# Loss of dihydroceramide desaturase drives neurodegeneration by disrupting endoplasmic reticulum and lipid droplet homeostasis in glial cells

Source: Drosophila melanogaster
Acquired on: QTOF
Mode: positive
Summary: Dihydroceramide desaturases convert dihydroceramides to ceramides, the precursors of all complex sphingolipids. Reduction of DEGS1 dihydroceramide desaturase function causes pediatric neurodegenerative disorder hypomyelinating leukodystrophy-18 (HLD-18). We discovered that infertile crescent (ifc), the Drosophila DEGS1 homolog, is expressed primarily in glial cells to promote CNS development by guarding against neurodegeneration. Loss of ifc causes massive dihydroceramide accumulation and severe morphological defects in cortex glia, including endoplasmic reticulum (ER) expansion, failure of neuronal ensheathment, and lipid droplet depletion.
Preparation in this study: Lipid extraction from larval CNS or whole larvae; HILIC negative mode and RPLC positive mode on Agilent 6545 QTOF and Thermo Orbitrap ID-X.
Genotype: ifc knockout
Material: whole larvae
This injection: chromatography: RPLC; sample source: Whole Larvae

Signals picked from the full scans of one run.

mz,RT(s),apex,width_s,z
1523.084,906,4.1e3,5,2
1534.583,906,3.8e3,4,2
1145.314,906,2.9e3,6,2
840.506,906,2.0e3,8,-
1146.818,906,1.6e3,5,-
810.023,906,1.3e3,3,-
483.405,906,3.1e3,9,1
1146.318,906,3.0e3,5,-
716.522,906,2.8e3,12,-
1143.301,906,2.2e3,7,2
1591.075,906,1.6e3,5,-
1613.056,906,1.4e3,4,-
877.508,906,1.3e3,7,-
1144.804,906,1.2e3,6,-
1187.797,906,1.2e3,5,-
1486.082,907,5.9e3,7,1
769.049,907,2.0e3,6,-
1510.578,907,2.0e3,6,2
838.537,907,1.5e3,13,-
1185.791,907,1.4e3,4,-
184.074,907,4.2e3,8,-
885.655,907,3.9e3,9,1
763.523,907,2.9e3,7,-
1511.579,907,1.9e3,6,-
824.528,907,1.7e3,8,-
908.492,908,1.3e3,8,-
1517.065,908,1.3e3,4,-
861.632,908,1.4e3,5,-
804.477,909,2.3e3,5,1
966.524,909,1.4e3,6,1
798.466,910,1.4e3,5,1
1466.018,910,5.0e3,5,1
721.502,911,4.5e3,5,1
1466.516,911,1.2e3,3,-
1447.998,911,2.3e3,5,1
886.436,911,2.1e3,12,-
800.444,911,1.7e3,14,-
1431.977,911,1.3e3,4,2
743.484,912,5.3e3,6,1
285.240,912,3.2e3,8,1
1013.798,912,1.8e3,6,1
822.622,912,1.2e3,7,1
1419.940,913,2.1e3,5,1
122.054,913,1.8e3,39,-
775.595,913,7.6e3,8,-
612.545,913,1.3e3,8,-
543.402,913,1.2e3,8,-
209.190,914,2.6e3,6,1
538.446,914,2.0e3,6,1
768.554,914,1.6e3,7,-
488.395,914,1.4e3,8,-
611.544,915,4.6e3,7,-
425.363,915,3.8e3,35,-
657.494,915,3.4e3,7,1
1549.031,915,2.8e3,6,1
776.595,916,5.4e3,10,-
597.528,916,1.7e3,7,-
1406.020,916,1.7e3,6,1
113.079,916,1.3e3,4,-
610.572,916,8.0e3,14,1
948.653,916,1.9e3,6,1
1571.011,916,1.6e3,6,1
282.279,917,2.8e3,45,-
327.253,917,1.5e3,10,-
774.528,917,1.3e3,7,1
517.429,917,4.8e3,28,-
899.502,917,4.6e3,5,1
905.512,918,5.7e3,7,1
1001.798,918,3.0e3,6,1
777.597,918,2.6e3,9,-
355.285,918,1.8e3,30,-
722.549,918,1.5e3,7,-
123.087,918,1.5e3,14,-
962.669,918,3.9e3,7,1
522.385,918,1.4e3,13,-
453.394,919,5.2e3,6,1
136.112,919,1.8e3,38,-
572.523,919,1.4e3,5,-
426.367,919,1.4e3,32,-
509.361,919,4.4e3,5,1
271.227,919,2.2e3,6,-
586.504,920,1.5e3,31,1
914.510,920,1.5e3,7,1
765.547,921,6.9e3,13,-
600.520,921,2.4e3,27,-
577.510,921,1.6e3,6,-
640.587,921,2.4e3,16,-
537.357,921,1.9e3,8,-
940.525,922,2.9e3,7,-
769.499,922,6.4e3,13,1
791.545,922,2.9e3,4,2
791.481,922,1.6e3,9,1
521.381,923,4.3e3,12,-
889.528,923,3.9e3,6,1
863.517,923,2.6e3,3,1
980.514,923,1.8e3,7,-
520.435,923,1.4e3,21,-
1470.051,923,1.3e3,4,1
941.529,924,1.8e3,6,1
902.518,924,1.4e3,6,1
793.557,924,1.4e3,9,2
706.537,924,7.2e3,15,1
1002.496,924,1.4e3,5,1
1564.129,925,2.6e3,5,1
684.458,925,1.7e3,6,1
911.671,925,1.5e3,7,-
874.544,925,1.4e3,5,-
667.376,925,1.2e3,5,-
123.090,925,1.8e3,3,-
577.400,925,1.4e3,6,1
729.347,925,1.3e3,6,-
661.359,925,1.2e3,6,-
599.389,926,5.8e3,7,1
616.379,926,2.2e3,5,1
593.374,926,2.0e3,7,1
589.361,926,1.8e3,5,1
81.070,926,1.5e3,5,-
569.496,926,1.2e3,6,-
636.592,926,4.2e3,23,-
582.509,926,4.0e3,7,-
570.455,926,3.8e3,7,1
830.491,926,3.6e3,5,1
97.065,926,1.6e3,7,-
83.085,926,1.2e3,9,-
209.190,927,4.9e3,6,-
596.524,927,4.4e3,7,1
575.410,927,3.3e3,7,1
191.180,927,2.1e3,7,-
824.485,927,1.6e3,7,1
121.101,927,1.5e3,10,-
506.454,927,4.6e3,6,1
568.493,927,2.8e3,6,-
301.238,927,1.9e3,6,-
887.649,927,1.4e3,6,1
135.084,928,2.3e3,67,-
95.085,928,1.7e3,8,-
550.380,928,2.6e3,8,1
543.403,928,1.4e3,7,-
576.506,929,5.7e3,14,-
747.519,929,5.0e3,13,1
538.447,929,1.9e3,6,-
1500.028,929,1.4e3,5,1
788.602,930,1.7e3,8,-
1458.051,930,1.3e3,6,1
768.542,931,4.0e3,10,-
801.611,931,7.4e3,7,1
1496.064,931,4.0e3,6,1
280.264,931,2.0e3,34,-
1518.047,931,1.9e3,5,1
1484.511,931,1.4e3,5,2
1471.970,932,3.7e3,5,1
397.347,932,2.8e3,5,1
420.321,932,2.2e3,34,-
772.560,932,2.0e3,6,1
760.578,932,2.0e3,13,-
798.459,932,1.4e3,7,-
794.576,932,1.9e3,5,1
1450.489,932,1.6e3,4,1
748.520,932,1.5e3,3,-
712.512,933,2.8e3,4,1
739.498,933,2.8e3,7,-
750.518,933,2.0e3,8,1
804.467,933,1.6e3,7,-
488.394,933,1.6e3,25,-
820.441,933,1.4e3,8,1
992.541,933,1.4e3,6,-
274.156,933,1.3e3,38,-
296.259,933,2.4e3,46,-
912.452,933,2.2e3,9,1
1493.954,933,1.7e3,5,1
769.543,933,1.3e3,3,-
226.181,933,1.2e3,16,-
862.546,933,1.2e3,9,-
799.533,934,3.9e3,4,1
826.459,934,2.9e3,9,1
339.346,934,2.6e3,46,-
512.503,934,2.2e3,14,-
567.439,934,1.6e3,6,-
894.446,934,1.4e3,10,1
774.445,934,2.1e3,7,-
637.596,934,2.0e3,23,-
934.433,934,1.5e3,10,1
755.469,934,1.5e3,8,-
552.463,935,6.4e3,5,-
100.076,935,1.9e3,24,-
956.416,935,1.4e3,6,-
557.418,935,6.0e3,5,1
201.103,935,2.5e3,25,-
57.070,935,1.6e3,20,-
391.285,936,2.1e3,44,-
149.023,936,1.8e3,42,-
573.392,936,1.7e3,4,-
479.410,936,8.2e3,6,1
139.123,936,3.4e3,42,-
796.584,936,2.5e3,7,1
589.519,936,1.6e3,9,-
399.362,936,1.2e3,6,-
392.331,937,4.3e3,6,1
598.538,937,2.5e3,8,1
160.181,937,1.4e3,18,-
228.197,937,1.4e3,42,-
553.462,937,3.4e3,8,1
575.409,937,2.8e3,9,1
537.369,937,1.9e3,10,-
129.102,937,1.5e3,12,-
109.101,937,1.4e3,7,-
482.406,937,1.2e3,24,-
601.519,938,8.2e3,9,1
271.227,938,5.9e3,6,1
209.191,938,2.7e3,5,-
593.373,938,2.4e3,6,1
587.389,938,1.3e3,7,-
599.389,938,7.4e3,7,1
582.509,938,4.2e3,7,1
274.274,938,4.1e3,30,-
403.233,938,3.1e3,35,-
191.180,938,2.2e3,6,-
497.421,938,2.0e3,7,-
123.088,938,1.9e3,27,-
817.496,938,1.8e3,6,1
584.520,938,1.4e3,5,-
795.514,939,4.7e3,6,1
596.524,939,4.3e3,7,1
131.112,939,4.0e3,20,-
773.533,939,3.3e3,6,-
285.238,939,3.1e3,7,-
568.492,939,2.6e3,7,1
97.075,939,2.5e3,22,-
667.376,939,2.2e3,7,-
616.378,939,1.9e3,7,1
577.396,939,1.8e3,5,1
230.248,939,1.4e3,24,-
198.953,939,1.3e3,19,-
419.316,939,5.8e3,43,-
88.087,939,4.0e3,19,-
729.346,939,2.3e3,6,1
661.359,939,1.5e3,8,1
301.239,939,1.3e3,5,-
534.412,940,4.3e3,8,-
155.129,940,2.2e3,21,-
97.064,940,1.6e3,12,-
591.376,940,1.3e3,9,-
589.361,940,2.3e3,6,-
111.091,940,2.1e3,22,-
651.350,940,1.4e3,6,-
633.506,940,1.3e3,6,1
113.081,941,2.8e3,19,-
93.037,941,1.6e3,16,-
662.608,941,1.6e3,18,-
333.335,941,1.6e3,23,-
506.420,941,1.6e3,18,1
320.256,941,1.4e3,20,-
104.107,942,2.0e3,12,-
302.305,942,1.2e3,21,-
85.051,942,3.3e3,19,-
441.298,942,2.5e3,18,-
138.092,942,2.0e3,44,-
186.222,942,1.8e3,43,-
504.354,942,1.7e3,20,-
720.455,942,1.3e3,5,-
698.484,942,3.0e3,7,-
368.425,942,2.5e3,47,-
317.241,942,2.4e3,13,-
318.241,942,1.7e3,13,-
425.215,942,1.7e3,20,-
142.159,942,1.4e3,41,-
220.935,943,1.8e3,14,-
510.488,943,1.5e3,7,-
110.009,943,1.4e3,21,-
225.209,944,2.4e3,8,-
768.572,944,2.1e3,5,-
239.225,944,4.5e3,13,1
90.977,944,1.6e3,16,-
85.910,944,1.6e3,40,-
153.139,945,3.1e3,43,-
304.300,945,2.4e3,75,-
764.580,945,1.6e3,8,1
744.494,946,2.7e3,5,1
808.519,946,2.4e3,5,1
131.163,946,2.2e3,66,-
397.378,946,1.4e3,23,-
774.528,946,2.7e3,7,1
573.392,946,2.2e3,6,1
557.418,947,5.8e3,6,-
552.464,947,2.6e3,6,1
709.547,947,2.1e3,6,-
64.006,947,1.3e3,45,-
753.525,947,1.2e3,6,-
778.478,947,3.8e3,7,1
600.515,947,2.1e3,9,-
841.642,948,4.8e3,6,1
827.627,948,3.0e3,6,1
118.123,948,2.5e3,32,-
869.464,948,1.3e3,8,-
599.503,948,3.1e3,6,-
558.423,948,2.4e3,6,-
938.467,948,1.6e3,7,1
1480.036,948,1.4e3,4,1
920.461,948,1.3e3,6,1
598.540,949,4.4e3,5,1
1210.812,949,3.9e3,6,1
852.475,949,2.2e3,6,1
624.592,949,1.9e3,8,-
101.115,949,1.7e3,11,-
490.338,949,1.5e3,23,-
800.461,949,1.5e3,7,-
152.107,949,1.3e3,29,-
545.417,949,3.4e3,6,1
82.913,949,1.3e3,45,-
563.409,949,1.3e3,5,1
516.435,950,3.6e3,5,-
1215.768,950,3.2e3,5,1
1231.742,950,2.0e3,6,1
587.389,950,1.7e3,6,-
522.404,950,1.3e3,4,-
561.392,950,1.3e3,4,-
497.420,950,2.1e3,7,-
421.440,950,1.4e3,6,-
584.525,950,1.3e3,5,1
541.460,950,1.3e3,6,-
625.590,951,2.0e3,28,-
850.250,951,4.1e3,5,1
583.434,951,2.0e3,5,1
578.478,951,1.3e3,4,-
724.489,952,3.4e3,5,1
749.518,952,2.8e3,4,1
769.511,952,1.2e3,3,2
942.526,952,3.1e3,3,1
792.611,952,2.8e3,12,-
542.443,952,1.9e3,7,1
958.499,952,1.7e3,3,-
916.526,952,1.2e3,2,-
812.495,953,8.1e3,4,1
952.480,953,2.3e3,12,1
855.488,953,2.1e3,3,1
776.590,953,2.0e3,11,1
1135.286,953,1.6e3,3,2
936.501,953,1.4e3,3,1
906.484,953,1.3e3,2,-
861.655,953,3.7e3,11,1
853.507,953,2.2e3,10,-
1124.292,953,1.7e3,5,2
875.490,953,1.3e3,3,-
1501.558,954,2.2e3,4,2
1188.294,954,1.9e3,9,1
931.502,954,1.9e3,10,-
817.510,954,1.6e3,10,-
884.494,954,1.4e3,11,1
1178.292,954,1.3e3,2,-
1490.565,954,2.9e3,7,1
1494.056,954,2.8e3,7,-
1149.290,954,2.1e3,9,-
1492.071,954,1.5e3,5,-
820.017,954,1.3e3,3,-
1143.807,955,5.3e3,8,2
1472.067,955,4.4e3,6,1
1162.796,955,2.3e3,10,-
1529.572,955,1.7e3,8,-
1496.062,955,1.5e3,8,-
1155.306,955,3.7e3,8,-
1219.784,955,1.7e3,10,-
1208.790,955,1.2e3,6,-
1491.070,956,3.2e3,6,-
1151.294,956,2.4e3,8,-
1517.568,956,2.2e3,7,2
751.529,956,4.9e3,8,2
1143.305,956,3.3e3,8,-
1509.579,956,1.3e3,4,2
1484.577,956,1.3e3,5,-
1109.317,957,7.7e3,6,2
1516.058,957,2.4e3,9,1
1483.575,957,2.2e3,6,2
1520.074,957,1.7e3,8,2
1494.569,957,1.6e3,5,2
1145.312,957,1.5e3,7,-
1186.291,957,1.3e3,9,-
385.754,957,2.4e3,8,-
833.673,957,1.4e3,6,-
1530.072,957,1.3e3,8,-
184.073,958,7.2e3,8,-
1144.810,958,3.1e3,7,-
816.505,958,3.1e3,11,-
1117.301,958,3.0e3,7,2
800.529,958,2.5e3,12,1
1554.068,958,1.9e3,8,2
1122.316,958,5.6e3,9,-
1151.797,958,2.7e3,8,2
1128.296,958,2.3e3,8,2
777.534,958,2.1e3,9,-
681.577,958,1.9e3,15,-
1483.069,958,1.5e3,6,-
1515.063,958,1.3e3,7,2
1528.568,958,1.3e3,6,2
98.984,958,1.2e3,5,-
1154.303,959,3.6e3,8,2
785.521,959,2.3e3,7,2
763.025,959,2.1e3,9,-
1516.563,959,1.9e3,7,-
1155.807,959,1.8e3,8,-
1163.800,959,1.6e3,10,-
